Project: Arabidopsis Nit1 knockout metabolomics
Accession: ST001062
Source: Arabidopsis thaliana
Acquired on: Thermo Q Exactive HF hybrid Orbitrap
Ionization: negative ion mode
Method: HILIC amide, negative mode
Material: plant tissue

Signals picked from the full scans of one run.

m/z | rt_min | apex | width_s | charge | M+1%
416.069 | 7.83 | 5.7e5 | 4 | 1 | 14
128.034 | 7.84 | 2.0e6 | 5 | - | -
343.125 | 7.84 | 1.6e6 | 3 | 1 | 12
297.119 | 7.84 | 9.8e5 | 3 | 1 | 12
360.115 | 7.84 | 7.1e5 | 3 | 1 | 13
409.136 | 7.84 | 4.3e5 | 3 | 1 | 18
314.089 | 7.84 | 3.8e5 | 3 | - | -
269.070 | 7.84 | 3.4e5 | 6 | 1 | 9
270.099 | 7.84 | 3.1e5 | 2 | - | -
365.146 | 7.84 | 3.1e5 | 3 | 1 | 17
225.004 | 7.84 | 1.9e6 | 6 | 1 | 11
61.987 | 7.85 | 3.2e6 | 4 | - | -
191.056 | 7.85 | 2.7e6 | 5 | 1 | 9
282.029 | 7.85 | 5.3e5 | 2 | 1 | 11
254.067 | 7.85 | 4.3e5 | 2 | - | -
193.035 | 7.86 | 5.3e5 | 4 | - | -
159.077 | 7.86 | 4.2e5 | 3 | - | -
133.049 | 7.88 | 2.9e6 | 3 | 1 | 5
173.008 | 7.88 | 2.4e6 | 2 | 1 | 6
353.100 | 7.88 | 7.3e5 | 2 | 1 | 17
111.008 | 7.88 | 4.4e5 | 3 | - | -
174.040 | 7.88 | 3.1e6 | 3 | 1 | 7
237.091 | 7.88 | 8.4e5 | 3 | 1 | 8
132.984 | 7.88 | 6.8e5 | 3 | - | -
133.007 | 7.88 | 6.4e5 | 7 | - | -
506.152 | 7.88 | 3.2e5 | 3 | 1 | 27
179.001 | 7.89 | 4.4e6 | 10 | 1 | 5
337.078 | 7.90 | 1.3e6 | 3 | 1 | 17
281.088 | 7.90 | 6.7e5 | 3 | 1 | 10
115.039 | 7.90 | 6.1e5 | 5 | - | -
219.051 | 7.90 | 5.0e5 | 5 | - | -
245.114 | 7.90 | 4.8e5 | 3 | - | -
210.991 | 7.90 | 4.6e5 | 2 | - | -
155.045 | 7.91 | 7.1e5 | 2 | - | -
201.051 | 7.91 | 5.1e5 | 3 | - | -
159.077 | 7.94 | 3.3e6 | 3 | 1 | 5
144.029 | 7.94 | 1.0e6 | 4 | - | -
427.127 | 7.94 | 4.2e5 | 4 | - | -
507.193 | 7.94 | 3.5e5 | 4 | - | -
130.050 | 7.94 | 3.9e5 | 2 | - | -
373.100 | 7.94 | 3.4e5 | 4 | - | -
252.055 | 7.96 | 2.0e6 | 2 | 1 | 9
234.062 | 7.96 | 3.3e5 | 3 | - | -
71.012 | 7.97 | 2.6e6 | 4 | - | -
72.992 | 7.97 | 1.2e6 | 4 | - | -
91.058 | 7.97 | 9.7e5 | 4 | - | -
359.120 | 7.97 | 6.7e5 | 4 | - | -
85.028 | 7.97 | 6.2e5 | 2 | - | -
227.997 | 7.97 | 5.0e5 | 2 | - | -
103.003 | 7.97 | 4.3e5 | 4 | - | -
360.115 | 7.97 | 4.3e5 | 3 | - | -
329.088 | 7.97 | 4.2e5 | 2 | - | -
384.115 | 7.97 | 3.6e5 | 2 | - | -
343.088 | 7.97 | 3.1e5 | 3 | - | -
419.141 | 7.97 | 4.2e6 | 4 | 1 | 16
174.040 | 7.97 | 3.9e6 | 3 | - | -
287.052 | 7.97 | 3.2e6 | 2 | 1 | 12
89.023 | 7.97 | 2.7e6 | 4 | 1 | 4
188.056 | 7.97 | 2.7e6 | 4 | 1 | 5
128.034 | 7.97 | 2.3e6 | 11 | - | -
193.071 | 7.97 | 2.0e6 | 3 | 1 | 6
129.018 | 7.97 | 1.8e6 | 5 | - | -
239.059 | 7.97 | 1.5e6 | 3 | 1 | 8
345.104 | 7.97 | 1.4e6 | 4 | 1 | 10
105.018 | 7.97 | 1.1e6 | 3 | - | -
117.018 | 7.97 | 1.1e6 | 4 | - | -
111.019 | 7.97 | 1.0e6 | 2 | - | -
294.045 | 7.97 | 9.1e5 | 8 | - | -
237.044 | 7.97 | 8.9e5 | 3 | - | -
158.045 | 7.97 | 8.5e5 | 3 | - | -
112.984 | 7.97 | 7.6e5 | 8 | - | -
173.008 | 7.97 | 7.4e5 | 4 | - | -
75.007 | 7.97 | 6.8e5 | 6 | - | -
249.062 | 7.97 | 6.1e5 | 5 | - | -
154.998 | 7.97 | 5.8e5 | 3 | - | -
205.071 | 7.97 | 5.2e5 | 4 | - | -
202.072 | 7.97 | 5.1e5 | 2 | - | -
260.078 | 7.97 | 4.8e5 | 2 | - | -
221.066 | 7.97 | 4.7e5 | 3 | - | -
272.063 | 7.97 | 4.3e5 | 3 | - | -
374.094 | 7.97 | 4.3e5 | 3 | - | -
254.015 | 7.97 | 4.3e5 | 3 | - | -
401.094 | 7.97 | 4.0e5 | 3 | - | -
132.592 | 7.97 | 3.7e5 | 4 | - | -
145.013 | 7.97 | 3.4e5 | 4 | - | -
221.049 | 7.97 | 3.4e5 | 3 | - | -
159.029 | 7.97 | 3.3e5 | 4 | - | -
181.060 | 7.97 | 3.3e5 | 2 | - | -
189.040 | 7.97 | 3.1e5 | 2 | - | -
417.080 | 7.98 | 2.1e6 | 3 | 1 | 16
375.115 | 7.98 | 1.4e6 | 4 | 1 | 19
389.130 | 7.98 | 8.2e5 | 5 | - | -
449.152 | 7.98 | 5.8e5 | 8 | - | -
215.115 | 7.98 | 4.6e5 | 2 | - | -
232.083 | 7.98 | 3.6e5 | 2 | - | -
218.067 | 7.98 | 3.5e5 | 5 | - | -
303.072 | 7.99 | 3.1e6 | 2 | 1 | 11
366.068 | 7.99 | 4.9e5 | 2 | - | -
277.055 | 8.00 | 4.4e5 | 9 | - | -
171.040 | 8.00 | 3.7e5 | 2 | - | -
